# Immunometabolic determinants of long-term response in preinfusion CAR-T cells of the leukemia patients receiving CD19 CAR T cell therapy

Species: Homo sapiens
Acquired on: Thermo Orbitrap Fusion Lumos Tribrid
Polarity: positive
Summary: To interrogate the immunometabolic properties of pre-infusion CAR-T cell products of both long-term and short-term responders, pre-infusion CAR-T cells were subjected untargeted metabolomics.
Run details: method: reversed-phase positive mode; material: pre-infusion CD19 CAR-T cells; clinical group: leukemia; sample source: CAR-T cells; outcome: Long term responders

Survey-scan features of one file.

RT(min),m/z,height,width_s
5.23,659.8259,3.1e5,2
5.23,715.0603,3.1e5,2
5.23,123.1168,2.9e5,5
5.23,712.0798,2.8e5,3
5.23,857.9723,2.7e5,3
5.23,779.2448,2.7e5,4
5.23,780.0653,2.7e5,2
5.23,857.8718,2.5e5,2
5.23,169.9772,2.4e5,61
5.23,819.0468,2.3e5,2
5.23,659.6713,2.0e5,2
5.23,711.8653,2.0e5,3
5.23,1224.9548,2.0e5,2
5.23,953.1903,1.9e5,4
5.23,705.1400,1.9e5,2
5.23,659.7478,1.8e5,3
5.23,126.1025,1.7e5,2
5.23,578.3386,1.5e5,3
5.24,113.0708,7.3e5,3
5.24,857.0695,3.1e5,4
5.24,769.2429,1.8e5,3
5.24,1428.1096,1.8e5,2
5.26,169.0859,8.4e5,3
5.26,608.3856,8.2e5,3
5.26,1071.4587,7.7e5,3
5.26,232.1909,6.6e5,2
5.26,857.1686,4.2e5,2
5.26,705.0568,2.3e5,4
5.27,129.1022,3.8e5,6
5.28,125.0363,4.0e5,9
5.28,100.0393,1.7e5,7
5.29,173.0920,3.1e5,65
5.29,178.2839,2.1e5,3
5.30,264.1595,1.9e5,4
5.32,218.2115,8.0e5,2
5.32,652.4116,4.3e5,2
5.32,453.3437,2.0e5,3
5.34,160.1161,1.7e5,52
5.34,141.1022,1.6e5,51
5.35,284.2068,3.6e5,4
5.35,127.0865,8.9e5,12
5.35,171.1127,1.6e5,48
5.36,192.1020,5.9e5,6
5.37,113.1072,5.0e5,14
5.38,125.0363,4.1e5,4
5.39,197.1033,1.4e6,14
5.39,113.0709,9.8e5,14
5.39,179.0928,9.1e5,30
5.39,129.1022,4.9e5,12
5.39,124.0393,4.1e5,37
5.39,125.0902,3.9e5,10
5.39,122.0713,3.9e5,50
5.39,185.0921,3.8e5,67
5.39,125.0709,3.6e5,69
5.39,171.0763,2.9e5,73
5.39,115.0501,2.4e5,48
5.39,137.0821,1.9e5,46
5.39,202.1083,1.8e5,34
5.39,163.0978,1.7e5,41
5.44,173.1284,6.4e5,64
5.45,187.1078,3.3e5,49
5.45,201.1234,2.7e5,62
5.50,158.9612,5.6e5,107
5.52,127.0865,1.1e6,11
5.52,129.1022,4.6e5,5
5.52,131.0814,4.2e5,18
5.53,141.0658,4.8e5,62
5.53,218.2114,2.4e5,4
5.53,113.0709,9.6e5,7
5.53,125.0363,3.9e5,5
5.53,138.0661,2.3e5,48
5.53,137.0708,1.9e5,20
5.55,117.0658,1.6e5,43
5.59,121.0842,7.5e5,4
5.59,209.1002,6.5e5,3
5.61,113.9636,6.3e5,20
5.61,131.0815,5.1e5,22
5.61,124.0393,3.7e5,80
5.61,710.3467,2.1e5,2
5.63,113.0709,8.5e5,9
5.64,127.0865,1.0e6,36
5.66,247.1078,7.7e5,3
5.66,109.0647,1.8e5,15
5.66,188.0707,1.8e5,3
5.66,201.1023,1.5e5,3
5.67,115.0865,5.6e5,77
5.67,129.1021,5.1e5,37
5.67,165.0909,1.8e5,8
5.67,159.0916,1.7e5,3
5.70,111.0804,3.1e5,12
5.70,171.1015,1.6e5,17
5.71,125.0960,1.6e5,17
5.72,153.0910,3.2e5,20
5.74,211.1329,2.3e5,8
5.76,113.0710,6.8e5,5
5.81,128.1181,1.8e5,39
5.86,218.2115,2.0e5,4
5.87,1137.3141,1.8e5,2
5.87,962.7336,1.7e5,2
5.88,126.1025,5.5e5,43
